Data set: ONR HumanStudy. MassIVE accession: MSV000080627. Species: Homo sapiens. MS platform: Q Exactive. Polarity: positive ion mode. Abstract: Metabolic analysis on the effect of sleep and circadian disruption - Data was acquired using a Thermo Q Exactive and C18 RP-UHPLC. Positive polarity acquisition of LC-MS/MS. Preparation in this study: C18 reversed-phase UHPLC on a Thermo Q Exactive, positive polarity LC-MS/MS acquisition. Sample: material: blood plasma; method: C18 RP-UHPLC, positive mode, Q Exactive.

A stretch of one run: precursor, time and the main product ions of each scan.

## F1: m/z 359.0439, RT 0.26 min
[359.0434] 100
[315.0527] 5
[301.0373] 13
[287.0580] 16
[270.0509] 6
[269.0477] 51
[257.0478] 7
[255.0322] 8
[232.8966] 5
[204.0243] 14
[199.9907] 19
[146.0189] 4
[138.0525] 4
[134.0189] 5
[132.0032] 8
[114.8931] 15
[112.8956] 18
[106.9505] 7
[98.9189] 31
[96.9217] 91
[80.9479] 6
[62.9820] 8

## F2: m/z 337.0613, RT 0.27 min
[337.0610] 100
[279.0555] 16
[247.0659] 6
[233.0506] 5
[221.0876] 5
[217.0557] 7
[204.0242] 28
[203.0767] 14
[175.0452] 8
[164.9302] 6
[164.0291] 5
[162.0499] 7
[160.0344] 5
[140.0682] 15
[138.0526] 7
[135.0027] 6
[132.0032] 16
[98.9189] 6
[96.9217] 64
[90.9765] 9
[82.9449] 26
[80.9479] 37

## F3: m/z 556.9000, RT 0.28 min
[520.9210] 7
[462.9637] 16
[461.9714] 5
[460.9664] 20
[404.0099] 14
[403.0074] 100
[381.0168] 5
[238.8449] 3
[207.0142] 9
[198.8652] 3
[191.0404] 16
[178.0264] 4
[150.9788] 3
[140.0681] 4
[135.0046] 10
[134.0204] 4
[114.8931] 24
[112.8957] 73
[98.9189] 16
[96.9217] 35
[82.9449] 8
[80.9479] 28

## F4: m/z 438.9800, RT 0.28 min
[404.0108] 11
[403.0075] 100
[381.0240] 14
[207.0141] 5
[199.9907] 5
[114.8931] 3
[112.8957] 8
[82.9449] 4
[80.9479] 17
[62.9821] 4

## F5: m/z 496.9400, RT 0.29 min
[462.9639] 4
[461.9708] 3
[460.9662] 25
[404.0108] 9
[403.0075] 100
[381.0219] 13
[207.0142] 9
[200.8589] 3
[198.8625] 5
[196.8686] 4
[191.0403] 5
[135.0028] 4
[114.8932] 5
[112.8957] 11
[96.9218] 6
[82.9450] 14
[80.9479] 29

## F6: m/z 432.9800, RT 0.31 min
[398.9989] 6
[398.0020] 12
[396.9990] 100
[359.0434] 7
[337.0611] 17
[135.0029] 5
[80.9479] 5

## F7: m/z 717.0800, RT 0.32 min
[717.0824] 15
[403.0068] 35
[382.0334] 9
[381.0254] 65
[360.0517] 8
[359.0438] 55
[353.0410] 11
[337.0663] 17
[331.0533] 14
[316.0876] 7
[315.0795] 100
[269.0476] 21
[257.0785] 7
[255.0370] 9
[204.0276] 11
[203.0798] 15
[203.0560] 8
[199.9906] 30
[132.0050] 6
[114.8944] 10
[112.8957] 31
[96.9227] 7

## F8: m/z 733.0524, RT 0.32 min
[733.0626] 4
[418.9882] 7
[403.0131] 6
[396.9980] 30
[381.0286] 6
[375.0170] 21
[359.0438] 16
[353.0359] 22
[337.0668] 10
[331.0577] 8
[316.0833] 12
[315.0789] 100
[269.0517] 6
[219.0522] 4
[199.9929] 3
[114.8932] 12
[112.8958] 22

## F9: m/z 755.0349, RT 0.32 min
[418.9877] 10
[403.0150] 10
[396.9998] 9
[381.0304] 6
[375.0195] 4
[359.0470] 3
[353.0395] 5
[348.0093] 3
[337.0674] 4
[331.0560] 5
[316.0874] 14
[315.0788] 100
[315.0451] 5
[199.9922] 5
[114.8939] 5
[112.8958] 33
[96.9225] 5

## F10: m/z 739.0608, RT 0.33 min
[418.9855] 4
[403.0069] 40
[381.0244] 19
[359.0501] 10
[353.0412] 15
[337.0691] 4
[331.0588] 14
[316.0867] 10
[315.0790] 100
[269.0506] 3
[203.0539] 3
[199.9941] 12
[191.0417] 3
[182.0441] 3
[114.8939] 5
[112.8968] 12

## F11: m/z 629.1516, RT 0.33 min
[338.0644] 13
[337.0611] 100
[315.0788] 15
[279.0555] 4
[204.0244] 7
[203.0768] 3

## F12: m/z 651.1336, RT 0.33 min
[360.0469] 6
[359.0435] 47
[316.0824] 13
[315.0789] 100
[287.0581] 3
[269.0477] 7

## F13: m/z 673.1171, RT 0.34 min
[673.1176] 5
[382.0283] 5
[381.0254] 41
[359.0421] 3
[338.0645] 13
[337.0615] 100
[316.0823] 9
[315.0789] 65
[279.0555] 4
[247.0653] 3
[204.0245] 9
[199.9908] 8

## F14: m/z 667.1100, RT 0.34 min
[377.0158] 5
[376.0189] 12
[375.0154] 100
[353.0355] 3
[331.0532] 18
[316.0826] 5
[315.0789] 53

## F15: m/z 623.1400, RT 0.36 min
[349.0545] 5
[332.0475] 11
[331.0444] 100
[315.0785] 3
[305.0649] 14
[288.0572] 4
[287.0542] 37
[269.0442] 9
[261.0794] 4
[243.0648] 17
[225.0547] 13
[199.0752] 4

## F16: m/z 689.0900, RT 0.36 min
[398.0058] 5
[396.9979] 33
[355.0409] 8
[354.0393] 10
[353.0354] 89
[352.9940] 4
[337.0616] 11
[316.0825] 13
[315.0788] 100
[315.0440] 5
[257.0755] 3

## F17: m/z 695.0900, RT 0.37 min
[577.6053] 4
[412.4669] 4
[403.0081] 42
[360.0540] 5
[359.0435] 77
[353.0347] 7
[338.0674] 5
[337.0609] 55
[316.0870] 8
[315.0788] 100
[301.0421] 5
[287.0612] 7
[269.0522] 14
[245.0381] 4
[204.0265] 6
[203.0808] 4
[132.0048] 5
[93.9584] 4
[91.9940] 4
[79.8746] 3

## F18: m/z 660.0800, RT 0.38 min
[369.0035] 13
[316.0825] 12
[315.0788] 100
[315.0435] 4
[315.0273] 3
[182.0450] 4

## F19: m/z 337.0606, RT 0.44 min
[337.0611] 100
[279.0555] 16
[267.0448] 4
[261.0455] 3
[247.0659] 7
[233.0505] 6
[221.0872] 5
[218.0766] 6
[217.0560] 6
[215.0873] 4
[210.0504] 3
[205.0279] 2
[204.0244] 30
[203.0766] 14
[197.0774] 2
[178.0086] 5
[175.0455] 8
[160.0349] 3
[146.0191] 4
[138.0527] 7
[132.0032] 15
[62.9821] 3

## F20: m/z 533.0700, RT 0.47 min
[369.1178] 20
[369.0044] 8
[367.9919] 24
[353.0326] 7
[325.0100] 19
[324.0009] 100
[323.0066] 4
[283.0020] 4
[280.0141] 8
[264.9875] 42
[251.9828] 7
[239.0110] 10
[236.9728] 4
[222.9557] 6
[222.0464] 8
[210.0523] 8
[207.9929] 5
[196.9773] 5
[158.9600] 5
[132.1256] 3
[129.1391] 3
[70.0658] 3

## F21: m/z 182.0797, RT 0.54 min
[182.0795] 12
[176.9828] 4
[165.0544] 17
[159.9690] 24
[155.9766] 4
[147.0445] 7
[141.9589] 18
[139.0885] 5
[137.0810] 3
[137.0725] 4
[136.0758] 40
[131.9743] 46
[130.9837] 4
[123.0818] 4
[123.0440] 20
[119.0506] 8
[113.9638] 100
[91.0550] 4
[90.9486] 8
[72.9373] 13
[72.0815] 4
[70.0660] 3

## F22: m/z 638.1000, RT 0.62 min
[293.0972] 60
[160.0605] 100
[132.0672] 38
[94.0546] 5

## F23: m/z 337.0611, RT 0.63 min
[311.0406] 36
[285.0593] 12
[279.0606] 28
[269.0485] 10
[268.0495] 15
[267.0453] 81
[249.0381] 13
[247.0713] 8
[217.0592] 7
[216.0911] 8
[215.0907] 100
[204.0280] 49
[203.0795] 26
[198.0794] 11
[197.0799] 66
[195.0265] 25
[164.0314] 6
[142.0000] 42
[132.0051] 26
[131.0242] 6

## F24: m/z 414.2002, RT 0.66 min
[398.1875] 23
[397.1759] 100
[353.1869] 14
[351.1790] 6
[337.1582] 9
[324.1500] 5
[300.1447] 10
[299.1374] 47
[284.1314] 5
[281.1281] 44
[280.1602] 7
[279.1510] 6
[271.1468] 10
[266.3312] 5
[239.1223] 36
[224.1070] 45
[128.0707] 47
[70.0658] 16

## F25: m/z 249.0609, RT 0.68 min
[249.0607] 100
[230.1414] 6
[226.9545] 23
[208.9437] 13
[207.1124] 2
[203.9386] 13
[203.0274] 2
[188.0732] 7
[185.9298] 3
[155.1458] 1
[148.9909] 2
[146.0612] 2
[137.0612] 2
[117.9889] 2
[116.0719] 6
[56.0362] 1

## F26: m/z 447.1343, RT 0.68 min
[430.1124] 4
[402.1216] 4
[316.0620] 5
[280.0754] 4
[279.0650] 34
[262.0612] 15
[261.0543] 100
[243.0487] 6
[235.0778] 3
[217.0679] 15
[215.0512] 5
[188.0728] 11
[174.0237] 3
[130.0665] 4

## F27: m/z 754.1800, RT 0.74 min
[595.8884] 4
[346.0122] 14
[302.0215] 5
[206.1032] 4
[205.0974] 68
[189.0759] 5
[188.0707] 100
[135.1673] 4

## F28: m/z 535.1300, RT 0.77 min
[332.0511] 12
[331.0445] 100
[317.7638] 6
[305.0685] 19
[287.0544] 41
[269.0477] 9
[243.0686] 21
[237.9661] 5
[225.0570] 9
[188.0731] 23
[125.1640] 5
[63.9149] 4

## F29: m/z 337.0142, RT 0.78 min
[315.8861] 12
[311.0397] 46
[285.0586] 18
[268.0502] 17
[267.0446] 88
[264.0201] 9
[224.7832] 9
[215.0868] 100
[204.0279] 37
[197.0795] 64
[195.0271] 13
[175.0497] 9
[152.8606] 10
[141.9996] 37
[118.8457] 8
[116.9670] 13
[106.9482] 8
[73.9451] 8

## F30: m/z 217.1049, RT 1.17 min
[217.1051] 16
[212.9572] 7
[200.1282] 36
[198.1155] 5
[195.9431] 10
[194.9436] 100
[193.9500] 6
[190.9647] 8
[176.9348] 6
[172.9529] 19
[154.9437] 5

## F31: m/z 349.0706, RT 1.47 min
[277.0848] 67
[265.0107] 7
[260.0833] 10
[260.0597] 8
[259.0746] 100
[236.0619] 8
[224.0609] 10
[206.0514] 25
[203.0814] 43
[188.0397] 7
[134.0132] 8
[116.0030] 23
[97.9919] 8
[51.0196] 5

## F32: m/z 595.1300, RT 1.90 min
[501.7770] 3
[486.3141] 6
[485.3098] 14
[319.0504] 6
[318.0487] 20
[317.0465] 100

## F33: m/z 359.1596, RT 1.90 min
[342.1022] 9
[324.1276] 7
[323.0597] 5
[310.1115] 9
[301.0772] 3
[296.1328] 10
[296.0983] 4
[286.1314] 6
[285.1223] 20
[283.1154] 24
[282.1118] 100
[282.0836] 4
[268.0995] 7
[267.1187] 16
[266.1219] 13
[264.1053] 10
[240.1041] 3
[225.1037] 4
[222.0935] 4
[151.0404] 6
[102.0923] 8

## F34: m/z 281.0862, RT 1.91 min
[281.0864] 86
[214.1166] 10
[213.1134] 9
[207.0423] 7
[206.0389] 100
[205.0469] 72
[204.0438] 67
[159.0106] 3
[158.0066] 45
[157.0148] 30
[156.0113] 28
[125.0907] 35
[124.0870] 90
[122.0712] 7
[110.0600] 3
[109.0478] 17
[108.0443] 45
[93.0528] 9
[92.0494] 24
[68.0497] 4

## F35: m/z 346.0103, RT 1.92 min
[346.0112] 5
[303.0260] 9
[302.0245] 45
[261.0188] 5
[258.0323] 5
[243.0098] 13
[230.0365] 5
[229.9998] 8
[217.0305] 15
[186.0474] 9
[174.0109] 9
[172.0318] 15
[162.0097] 5
[130.9679] 5
[116.9520] 4
[114.9362] 5
[113.1033] 6
[112.0994] 100
[99.0925] 5
[97.0766] 4
[72.9379] 8
[70.0654] 16

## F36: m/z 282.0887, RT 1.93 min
[282.0892] 39
[214.1199] 4
[213.1132] 8
[207.0459] 20
[206.0429] 100
[206.0213] 5
[206.0127] 4
[205.0469] 14
[204.0437] 7
[159.0126] 8
[158.0091] 45
[157.0149] 6
[125.0906] 18
[124.0870] 72
[122.0712] 5
[109.0477] 9
[108.0444] 33
[93.0526] 4
[92.0493] 14
[68.0497] 5

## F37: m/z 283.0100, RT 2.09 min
[267.9784] 68
[267.9514] 3
[266.9837] 15
[265.9805] 100
[243.1456] 4
[239.0005] 5
[237.0024] 7
[225.9684] 59
[224.9739] 14
[223.9705] 94
[223.9501] 5
[223.9395] 3
[209.9945] 4
[202.1074] 7
[187.0631] 6
[169.0544] 4
[158.0841] 6
[145.0529] 4
[143.0730] 27
[123.1170] 5
[117.0573] 22
[81.0707] 5

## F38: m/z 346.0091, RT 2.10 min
[329.1555] 12
[315.1326] 44
[302.0241] 44
[301.1183] 17
[287.1059] 13
[273.1225] 41
[268.0992] 5
[255.1164] 10
[243.0095] 12
[241.1007] 16
[229.9998] 8
[226.0874] 7
[217.0305] 17
[212.0274] 6
[182.0823] 7
[174.0103] 5
[172.0314] 16
[166.0517] 9
[162.0097] 6
[114.9358] 9
[112.0995] 100
[70.0655] 17

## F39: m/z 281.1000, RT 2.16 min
[224.0286] 18
[223.0352] 13
[222.0316] 84
[182.0180] 13
[181.0245] 8
[180.0211] 71
[60.0812] 100

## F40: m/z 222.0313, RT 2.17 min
[200.9758] 22
[199.9967] 99
[194.9938] 21
[181.9879] 8
[180.0237] 21
[177.9585] 16
[177.0074] 4
[176.9806] 100
[174.9852] 5
[159.9715] 8
[156.9848] 16
[155.9769] 29
[149.0244] 7
[143.0784] 4
[141.9598] 12
[123.1180] 5
[113.9648] 13
[102.0918] 5
[90.9772] 5
[58.0658] 5
[56.9695] 3

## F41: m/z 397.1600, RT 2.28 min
[397.1599] 100
[361.1842] 5

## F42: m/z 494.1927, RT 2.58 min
[494.1924] 100
[462.1735] 34
[397.0746] 7
[348.1682] 8
[347.1599] 46
[331.1297] 9
[316.1402] 9
[315.1336] 46
[313.1201] 22
[300.1085] 14
[299.1020] 79
[273.1226] 49
[253.0993] 13
[203.0703] 55
[148.0402] 10
[146.0618] 11
[73.0429] 6

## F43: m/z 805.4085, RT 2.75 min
[403.1681] 8
[385.1516] 5
[380.7726] 5
[316.1329] 10
[288.1393] 7
[271.1111] 6
[270.1171] 5
[246.1107] 7
[245.1907] 5
[228.0995] 16
[225.1059] 5
[216.1043] 11
[184.0761] 35
[173.1307] 23
[170.0618] 20
[159.0936] 100
[159.0784] 24
[131.0818] 6
[130.0665] 24
[100.8576] 4
[86.0964] 40
[60.0449] 4

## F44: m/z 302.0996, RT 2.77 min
[302.1005] 49
[284.0954] 14
[283.1123] 8
[257.0986] 17
[256.1002] 100
[255.1123] 65
[241.0996] 7
[241.0462] 4
[240.0907] 6
[228.1012] 16
[227.1211] 9
[214.0892] 9
[212.9525] 5
[200.1095] 5
[200.0936] 6
[194.9436] 7
[180.0677] 3
[162.0551] 13
[136.0775] 7
[130.0506] 3

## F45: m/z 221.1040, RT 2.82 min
[199.9968] 100
[198.0034] 8
[194.9938] 24
[181.0878] 5
[177.0088] 5
[176.9807] 87
[175.0302] 6
[174.9850] 30
[149.0616] 4
[128.9790] 4
[121.0659] 4
[97.9264] 3
[90.9767] 46
[86.0089] 4
[72.0816] 7
[58.8877] 4

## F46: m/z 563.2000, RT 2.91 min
[563.1982] 100
[527.2338] 7
[315.3035] 5
[168.0334] 4
[133.0874] 9
[121.0630] 4
[107.9979] 4
[101.9569] 4
[89.0603] 9

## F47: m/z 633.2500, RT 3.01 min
[429.1681] 6
[302.1232] 17
[301.1167] 97
[284.1395] 5
[283.1106] 16
[257.1289] 5
[256.1178] 9
[255.1124] 100
[241.1012] 6
[189.1046] 6
[99.9828] 5
[89.0603] 7
[72.0079] 4
[53.8934] 4

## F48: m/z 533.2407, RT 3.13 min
[533.2390] 45
[531.6443] 6
[306.1555] 11
[305.1484] 100
[287.1422] 21
[274.1289] 9
[273.1227] 73
[251.0543] 5
[188.0726] 5
[144.0823] 7

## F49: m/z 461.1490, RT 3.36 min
[430.0960] 4
[416.1548] 31
[415.1424] 100
[341.1046] 27
[214.9342] 4
[131.0029] 6
[81.0707] 5
[52.0467] 4

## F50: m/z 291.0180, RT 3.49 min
[286.0172] 10
[269.0091] 3
[268.0020] 28
[243.0553] 3
[228.0077] 12
[225.0452] 6
[224.0408] 8
[224.0169] 14
[223.9803] 8
[209.9981] 12
[194.0025] 12
[183.0116] 13
[160.0603] 100
[134.0698] 10
[133.0649] 93
[132.0657] 53
[114.0560] 3
[86.0608] 3
[55.9348] 15

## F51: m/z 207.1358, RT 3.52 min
[207.1358] 5
[203.9385] 3
[162.0095] 5
[143.9969] 49
[125.9863] 16
[120.9809] 10
[115.9642] 4
[102.9702] 23
[84.9597] 100

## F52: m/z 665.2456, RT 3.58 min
[414.7095] 8
[341.1182] 8
[333.1128] 15
[329.2193] 6
[316.1058] 10
[315.1379] 80
[315.1010] 59
[283.9864] 7
[233.0931] 51
[188.0706] 100
[187.0890] 11
[184.0752] 11
[162.0558] 8
[96.9215] 6
[95.8707] 7
[67.0846] 6

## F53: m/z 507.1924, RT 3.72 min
[444.1424] 32
[443.1419] 100
[426.1359] 7
[425.1388] 33
[407.1249] 7
[382.1376] 7
[345.1777] 6
[345.1409] 22
[327.1663] 6
[327.1291] 7
[270.1972] 82
[255.1771] 8
[231.9830] 10
[213.9695] 47
[213.9342] 7
[199.1141] 21
[195.9616] 24
[190.9564] 42
[172.9429] 36
[154.9333] 6
[121.1024] 19
[115.9652] 22

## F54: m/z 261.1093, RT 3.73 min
[237.9105] 56
[203.1087] 63
[172.9436] 51
[143.0735] 45
[116.0538] 100
[90.9771] 52
[57.0706] 66

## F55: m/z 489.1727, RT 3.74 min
[466.1627] 4
[444.1440] 27
[443.1415] 100
[426.1414] 5
[425.1293] 32
[407.1298] 14
[363.1878] 6
[345.1799] 16
[327.1674] 12
[217.0190] 3
[213.9712] 6
[195.9600] 3
[190.9560] 16
[172.9452] 25
[154.9337] 6
[123.1180] 5
[81.0705] 5

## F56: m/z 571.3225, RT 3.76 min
[571.3257] 6
[443.1486] 13
[262.2878] 4
[228.1260] 3
[203.1126] 4
[202.1075] 100
[190.9547] 5
[184.0762] 13
[145.0513] 20
[129.8278] 3
[123.1171] 22
[104.1075] 4
[83.0501] 3

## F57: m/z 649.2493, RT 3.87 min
[472.3095] 6
[427.1532] 7
[337.9138] 4
[325.1219] 4
[301.1202] 6
[300.1405] 23
[299.1378] 100
[299.1074] 6
[297.1253] 3
[282.2809] 4
[265.2736] 4
[264.2722] 29
[262.2552] 7
[255.1136] 7
[230.1951] 3
[184.0750] 4
[82.0659] 4
[77.8989] 3

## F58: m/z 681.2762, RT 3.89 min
[464.3793] 5
[429.1679] 26
[411.1621] 5
[333.1464] 3
[315.1382] 4
[315.1015] 4
[300.1425] 25
[299.1380] 100
[184.0750] 4
[161.0594] 3
[152.0725] 16
[120.0815] 4
[84.0813] 4
[70.0658] 5

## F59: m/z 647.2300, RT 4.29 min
[631.1646] 6
[617.1306] 6
[589.1310] 6
[542.8145] 6
[529.2123] 6
[492.3195] 6
[377.9838] 6
[341.9646] 6
[341.1156] 7
[316.1398] 8
[316.1046] 7
[315.1379] 72
[315.1007] 57
[299.1373] 100
[269.0939] 7
[264.2678] 56
[262.2550] 11
[233.0941] 18
[188.0707] 43
[172.0764] 7
[162.0570] 10
[111.1317] 5

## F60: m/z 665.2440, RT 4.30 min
[530.2098] 9
[529.2072] 20
[528.2012] 12
[512.2050] 10
[511.1973] 23
[333.1072] 27
[316.1414] 17
[316.1045] 19
[315.1377] 71
[315.1009] 100
[291.0964] 11
[269.0913] 18
[233.0916] 46
[232.0841] 12
[229.0969] 19
[215.0844] 11
[205.0970] 21
[188.0705] 67
[187.0864] 17
[172.0753] 19
[162.0547] 17
[101.0232] 16

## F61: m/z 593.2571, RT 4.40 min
[570.2495] 8
[553.2451] 4
[552.2306] 18
[473.2868] 9
[472.2736] 35
[454.2638] 19
[303.1692] 29
[229.9669] 8
[184.0732] 16
[180.1018] 100
[124.0774] 3

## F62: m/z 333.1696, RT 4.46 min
[333.1665] 100
[310.1321] 3
[305.1308] 3
[291.1235] 5
[288.1236] 12
[287.1154] 97
[269.1095] 17
[261.1393] 5
[243.1306] 14

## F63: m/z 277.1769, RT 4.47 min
[277.1761] 9
[254.9532] 4
[236.9382] 16
[231.9327] 24
[214.9232] 8
[213.9225] 100
[213.8939] 3
[204.0441] 7
[203.9385] 7
[201.9224] 11
[183.9120] 11
[169.9328] 6
[156.0113] 4
[149.0231] 4
[124.0869] 5
[55.9348] 9
